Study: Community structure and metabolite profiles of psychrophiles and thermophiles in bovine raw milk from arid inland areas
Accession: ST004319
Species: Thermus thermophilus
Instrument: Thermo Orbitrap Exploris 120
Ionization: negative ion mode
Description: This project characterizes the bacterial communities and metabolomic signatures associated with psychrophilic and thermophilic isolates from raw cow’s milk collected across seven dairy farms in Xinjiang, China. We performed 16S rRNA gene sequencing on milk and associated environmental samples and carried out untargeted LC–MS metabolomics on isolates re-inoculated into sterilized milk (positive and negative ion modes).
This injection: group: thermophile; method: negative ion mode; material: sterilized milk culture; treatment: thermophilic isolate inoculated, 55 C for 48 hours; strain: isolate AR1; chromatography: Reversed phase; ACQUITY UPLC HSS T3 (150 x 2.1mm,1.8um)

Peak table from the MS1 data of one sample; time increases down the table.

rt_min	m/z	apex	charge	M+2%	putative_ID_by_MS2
6.79	117.929	1.5e6	-	-
6.79	462.233	4.1e5	1	-
6.79	439.217	3.5e5	-	-
6.79	521.399	3.2e5	-	-
6.79	695.258	3.2e5	1	40
6.79	615.326	2.8e5	1	-
6.79	395.227	2.3e5	-	-
6.80	531.428	2.0e6	1	10
6.80	551.309	6.7e5	-	-
6.80	355.322	1.1e6	-	-	C22H43O3-
6.80	804.578	8.5e5	-	-
6.80	859.686	4.1e5	-	-
6.80	736.532	2.9e5	-	-
6.80	694.478	1.9e5	-	-
6.80	688.494	1.8e5	-	-
6.81	812.630	1.8e5	-	-
6.82	459.279	1.9e5	-	-
6.82	832.609	2.5e6	1	18	C45H87NO10P-
6.82	297.244	1.6e6	1	-
6.82	830.593	1.1e6	1	-	PC 36:2, C44H84NO8P [M+HCOO]-
6.82	858.680	7.4e5	-	-
6.82	700.611	6.9e5	-	-	C41H82NO7-
6.82	677.374	5.3e5	-	-
6.82	694.456	4.2e5	-	-
6.82	552.311	3.4e5	-	-
6.82	369.338	3.4e5	-	-
6.82	451.327	3.0e5	1	-
6.82	515.218	2.4e5	-	-
6.82	690.583	2.2e5	-	-
6.82	766.541	2.1e5	-	-
6.83	730.543	4.8e5	1	-
6.83	695.467	4.6e5	1	-
6.83	323.172	3.7e5	-	-
6.83	579.455	2.9e5	-	-
6.83	603.341	2.6e5	-	-
6.83	546.421	2.3e5	-	-
6.83	859.627	2.2e5	-	-
6.83	375.258	2.1e5	-	-
6.83	618.443	2.1e5	-	-
6.83	447.219	2.0e5	-	-
6.83	726.504	1.9e5	-	-
6.83	814.561	1.8e5	-	-
6.83	347.172	2.3e7	1	6
6.83	301.167	2.7e6	1	7
6.83	337.144	1.1e6	1	36
6.83	714.510	3.3e5	1	-
6.84	857.677	1.4e6	-	-	SM 42:2;O2, C47H93N2O6P [M+HCOO]-
6.84	805.581	3.9e5	-	-
6.84	731.487	3.5e5	1	-
6.84	755.560	3.1e5	1	-
6.84	443.248	1.8e5	-	-
6.84	455.251	3.0e6	-	-	C20H39O11-
6.84	491.322	4.9e5	1	-
6.84	275.202	4.2e5	-	-
6.84	648.471	2.7e5	-	-
6.85	577.449	3.5e6	-	-	C35H61O6-
6.85	611.116	2.0e5	-	-
6.85	723.981	4.3e5	-	-
6.85	722.975	4.0e5	-	-
6.85	586.416	2.2e5	-	-
6.85	331.268	2.0e5	-	-
6.86	693.476	5.1e5	-	-
6.86	578.452	1.3e6	-	-
6.86	590.448	9.6e5	1	-
6.86	409.245	3.7e5	1	-
6.86	457.249	2.7e5	-	-
6.86	733.503	2.2e5	-	-
6.86	295.265	2.0e5	-	-
6.87	548.400	9.2e5	1	-
6.87	729.646	2.3e5	-	-
6.87	674.484	5.2e5	-	-
6.87	377.298	1.9e5	-	-
6.89	602.447	1.8e6	1	8
6.89	299.202	9.8e5	1	-
6.89	620.458	7.9e5	1	-
6.89	678.377	2.9e5	1	-
6.89	395.390	2.7e5	-	-
6.89	395.190	2.3e5	-	-
6.89	477.325	2.0e5	-	-
6.89	691.458	1.8e5	-	-
6.89	631.478	4.2e5	-	-
6.89	575.473	3.0e5	1	-
6.89	741.547	3.0e5	-	-
6.90	701.615	3.7e5	1	-
6.90	297.048	2.7e5	-	-
6.90	675.492	2.4e5	-	-
6.90	699.982	1.7e5	-	-
6.90	493.337	2.0e6	1	-
6.90	456.253	9.1e5	-	-
6.90	239.060	7.0e5	-	-
6.90	647.467	5.7e5	-	-
6.90	223.029	4.9e5	-	-
6.90	646.474	3.1e5	-	-
6.90	697.483	2.8e5	1	-
6.90	873.577	2.8e5	-	-
6.90	861.551	2.5e5	1	-
6.90	381.338	2.1e5	-	-
6.90	562.225	1.9e5	-	-
6.90	729.546	5.3e5	-	-	PA 38:1, C41H79O8P [M-H]-
6.90	742.545	3.4e5	-	-
6.90	377.305	2.6e5	-	-
6.90	753.546	2.3e5	1	-
6.90	694.478	2.3e5	-	-
6.90	689.477	2.0e5	1	-
6.90	640.203	1.9e5	-	-
6.92	405.305	4.7e5	1	-
6.92	632.457	3.6e5	1	-
6.92	439.214	2.4e5	-	-
6.92	503.397	1.0e6	1	-
6.92	722.472	5.0e5	-	-
6.92	703.493	3.9e5	-	-
6.93	588.432	5.1e6	1	8	C32H62NO6S-
6.93	465.341	6.3e5	1	-
6.93	669.452	3.3e5	-	-
6.94	673.483	1.1e6	-	-	PA 34:1, C37H71O8P [M-H]-
6.94	723.478	4.9e5	-	-
6.94	505.394	1.8e7	1	5
6.94	508.394	2.9e5	-	-
6.94	605.320	2.1e5	-	-
6.94	783.593	1.8e5	-	-
6.94	487.344	1.8e5	-	-
6.95	503.378	9.1e5	1	-
6.95	628.463	6.9e5	1	-
6.95	587.509	1.9e5	-	-
6.95	114.934	1.2e6	-	-
6.96	495.352	6.7e5	1	-
6.97	337.188	1.5e6	1	-
6.97	291.182	5.2e5	-	-
6.97	730.471	4.7e5	-	-
6.97	377.248	2.3e5	-	-
6.98	600.432	5.9e5	1	-
6.98	572.437	5.7e5	1	-
6.98	699.501	4.1e5	1	-
6.98	519.373	3.6e5	-	-
6.98	704.496	1.9e5	-	-
6.98	498.282	1.8e5	-	-
6.98	708.474	9.9e5	1	16
6.98	728.642	4.8e5	-	-
6.98	642.479	4.2e5	1	-
6.99	768.562	1.9e5	-	-
6.99	497.280	5.3e5	-	-
6.99	833.522	3.3e5	-	-
7.00	730.972	4.3e5	-	-
7.00	116.923	2.4e5	-	-
7.00	634.474	1.8e6	1	12
7.00	451.274	1.6e6	1	11
7.00	118.927	9.4e5	-	-
7.00	625.416	7.8e5	1	-
7.00	605.408	2.6e5	-	-
7.01	433.263	2.0e5	-	-
7.01	724.988	1.8e5	-	-
7.01	616.463	7.3e5	-	-
7.01	590.447	9.3e6	1	9	C32H64NO6S-
7.01	323.154	1.4e6	1	-
7.01	734.489	4.0e5	1	35
7.01	494.362	1.8e5	-	-
7.01	580.340	1.8e5	-	-
7.01	368.281	1.7e5	-	-
7.02	604.463	3.3e6	1	9
7.02	839.500	2.0e5	-	-
7.02	727.530	1.8e5	-	-
7.02	118.927	9.6e5	-	-
7.03	397.260	3.1e5	-	-
7.04	118.927	1.2e6	-	-
7.04	479.357	8.1e5	1	-
7.05	722.491	1.2e6	1	31
7.05	455.267	2.4e5	-	-
7.05	834.523	2.0e5	-	-
7.05	646.474	1.9e5	-	-
7.05	384.357	1.8e5	-	-
7.06	699.496	2.4e5	-	-
7.06	529.282	2.2e6	1	9
7.07	114.934	2.1e6	-	-
7.07	447.065	5.2e5	1	24
7.07	614.447	4.2e5	1	-
7.07	373.260	3.9e5	-	-
7.07	572.437	3.1e5	1	-
7.07	701.512	2.1e5	-	-
7.07	602.448	3.2e6	1	-
7.08	301.218	2.0e6	1	-
7.08	633.493	2.6e5	-	-
7.08	369.243	2.7e6	1	-	C24H33O3-
7.08	493.371	4.3e5	-	-
7.08	528.293	3.0e5	-	-
7.08	717.603	1.7e5	-	-
7.09	574.452	2.7e6	1	6
7.09	576.431	3.9e5	-	-
7.09	493.070	3.5e5	-	-
7.09	872.705	2.0e5	-	-
7.09	423.327	1.2e7	1	5	C29H43O2-
7.09	604.464	2.1e6	1	9
7.09	381.208	2.3e5	-	-
7.09	929.608	1.9e5	-	-
7.10	618.479	1.0e7	1	10
7.10	717.473	2.6e5	-	-
7.10	718.404	2.3e5	1	-
7.10	722.471	2.8e5	-	-
7.10	499.344	2.8e5	-	-
7.10	656.495	2.3e5	1	-
7.11	588.431	3.5e5	-	-
7.11	685.470	6.1e5	1	-
7.11	712.489	2.9e5	-	-
7.12	630.479	1.9e6	1	12
7.12	695.499	1.5e6	1	-
7.12	767.428	1.0e6	1	18
7.12	591.431	9.6e5	1	-
7.12	613.391	4.0e5	1	-
7.12	295.265	3.6e5	-	-
7.12	584.436	2.0e5	-	-
7.12	114.934	2.2e6	-	-
7.13	687.466	3.1e5	-	-
7.13	785.395	2.7e5	1	-
7.13	649.494	2.3e5	-	-
7.13	586.453	2.1e6	1	-
7.14	116.923	3.2e5	-	-
7.14	648.492	3.0e5	-	-
7.14	807.629	3.0e5	-	-
7.15	423.277	4.6e5	-	-
7.15	299.260	3.4e5	-	-
7.15	528.183	3.3e5	-	-
7.15	433.336	8.1e5	1	-
7.16	644.494	1.1e6	1	-
7.16	114.934	2.5e6	-	-
7.16	493.371	4.4e5	1	-
7.16	132.900	1.9e5	-	-
7.17	902.524	1.8e5	-	-
7.17	616.463	5.3e6	1	-
7.17	660.490	6.5e5	1	-
7.18	408.219	4.6e5	-	-
7.18	485.397	2.3e5	-	-
7.18	533.426	2.2e6	1	6
7.18	527.182	6.4e5	-	-
7.18	531.410	1.9e5	-	-
7.19	815.501	1.0e6	1	14
7.19	591.432	6.2e5	1	-
7.19	841.515	2.2e5	1	-
7.20	373.260	2.1e5	-	-
7.20	447.065	1.9e5	-	-
7.21	325.218	2.1e6	1	-
7.21	598.453	2.2e5	-	-
7.21	662.507	1.8e5	-	-
7.22	882.724	2.4e5	-	-
7.22	840.658	1.8e5	-	-
7.22	277.218	2.5e6	1	-	C18H29O2-
7.22	609.494	4.3e5	1	-
7.23	315.076	2.4e5	-	-
7.23	658.159	2.7e5	1	-
7.23	297.048	1.9e5	-	-
7.24	600.468	1.5e6	1	-
7.24	313.079	1.6e6	1	-
7.25	655.161	1.4e6	1	42
7.25	239.060	2.0e7	-	-
7.25	223.029	6.8e6	-	-
7.25	240.060	2.5e6	1	-
7.25	507.123	2.4e6	1	25
7.25	241.057	1.9e6	-	-
7.25	497.094	9.5e5	1	56
7.25	225.026	7.0e5	-	-
7.25	149.010	4.1e5	-	-
7.25	166.041	4.0e5	-	-
7.26	165.041	3.7e6	1	6
7.26	224.027	9.4e5	-	-
7.26	630.479	5.2e5	1	-
7.26	674.510	9.2e5	1	-
7.26	573.420	2.7e5	-	-
7.27	351.203	1.7e6	1	-	C16H31O8-
7.27	588.468	5.1e5	1	-
7.27	305.198	5.0e5	-	-
7.28	691.400	2.2e5	2	-
7.28	439.322	1.8e5	-	-
7.28	363.203	1.9e7	1	6
7.28	317.198	4.3e6	1	7
7.28	355.228	5.3e5	-	-
7.28	635.404	4.1e5	1	-
7.29	353.174	1.2e6	1	40
7.29	632.495	4.7e5	1	-
7.29	871.669	2.3e5	-	-
7.29	401.234	2.2e5	-	-
7.29	618.479	1.1e6	1	12
7.29	575.436	4.1e5	1	-
7.29	507.389	2.7e5	-	-
7.30	886.664	8.5e5	-	-	C49H92NO12-
7.30	447.352	3.6e5	-	-
7.30	297.244	2.7e5	-	-
7.30	795.459	2.3e5	1	-
7.30	723.529	1.9e5	-	-
7.30	564.345	3.2e5	-	-
7.30	545.407	2.9e5	-	-
7.31	699.488	3.5e5	-	-
7.31	888.734	2.3e5	-	-
7.31	658.510	4.2e5	1	-
7.31	752.545	1.8e5	-	-
7.32	559.478	1.4e6	1	12
7.32	323.190	3.0e5	-	-
7.32	227.202	2.0e6	1	-
7.33	791.500	3.1e5	1	-
7.33	673.564	2.6e5	-	-
7.33	751.543	2.4e5	-	-
7.33	686.429	2.2e5	-	-
7.33	409.227	6.0e5	1	-
7.33	872.707	4.2e5	-	-
7.34	458.850	4.2e5	2	-
7.34	781.444	3.8e5	1	-
7.34	709.514	3.3e5	-	-
7.34	349.242	1.8e5	-	-
7.34	455.233	1.9e5	-	-
7.35	519.410	2.4e6	1	5
7.35	116.923	5.2e5	-	-
7.35	887.666	4.8e5	-	-
7.35	631.305	1.9e5	-	-
7.36	605.408	1.0e6	1	-	C35H57O8-
7.36	873.706	2.8e5	-	-
7.36	635.445	2.4e5	-	-
7.37	299.260	2.8e5	-	-
7.38	303.233	2.8e6	1	-
7.38	635.509	3.8e5	1	-
7.38	817.516	9.5e5	1	17
7.38	646.510	3.3e5	1	-
7.39	633.439	2.0e6	1	-	C37H61O8-
7.39	632.495	5.7e5	1	-
7.39	467.215	2.0e5	-	-
7.39	884.604	2.1e5	-	-
7.40	602.484	6.3e5	1	-
7.40	644.494	4.8e5	1	-
7.40	655.423	3.3e5	1	-
7.41	494.362	1.9e5	-	-
7.41	681.298	3.2e6	1	9
7.41	671.269	3.0e5	-	-
7.42	753.228	9.3e5	1	18
7.44	461.368	1.8e6	1	-
7.44	575.436	1.1e6	1	-
7.44	134.866	1.9e5	-	-
7.45	899.758	4.3e5	-	-
7.45	587.436	3.3e5	1	-
7.45	859.726	2.8e5	-	-
7.45	855.534	1.9e5	-	-
7.45	339.233	7.7e7	1	3
7.45	966.763	1.4e6	1	27
7.45	777.558	1.0e6	1	-
7.45	683.505	6.1e5	-	-
7.45	299.223	4.3e5	-	-
7.45	672.526	3.0e5	-	-
7.46	253.218	2.1e7	1	2
7.46	829.658	2.9e6	1	21
7.46	349.206	1.5e6	1	-
7.46	507.443	6.3e5	1	-
7.46	463.292	4.3e5	1	-
7.46	353.143	4.1e5	-	-
7.46	163.113	3.6e5	-	-
7.46	891.643	2.6e5	1	-
7.46	656.495	2.3e5	-	-
7.46	483.329	1.9e5	-	-
7.46	585.493	5.2e6	1	10
7.46	699.580	8.1e5	1	16
7.46	603.431	2.5e5	-	-
7.46	934.846	2.5e5	-	-
7.46	161.914	2.1e5	-	-
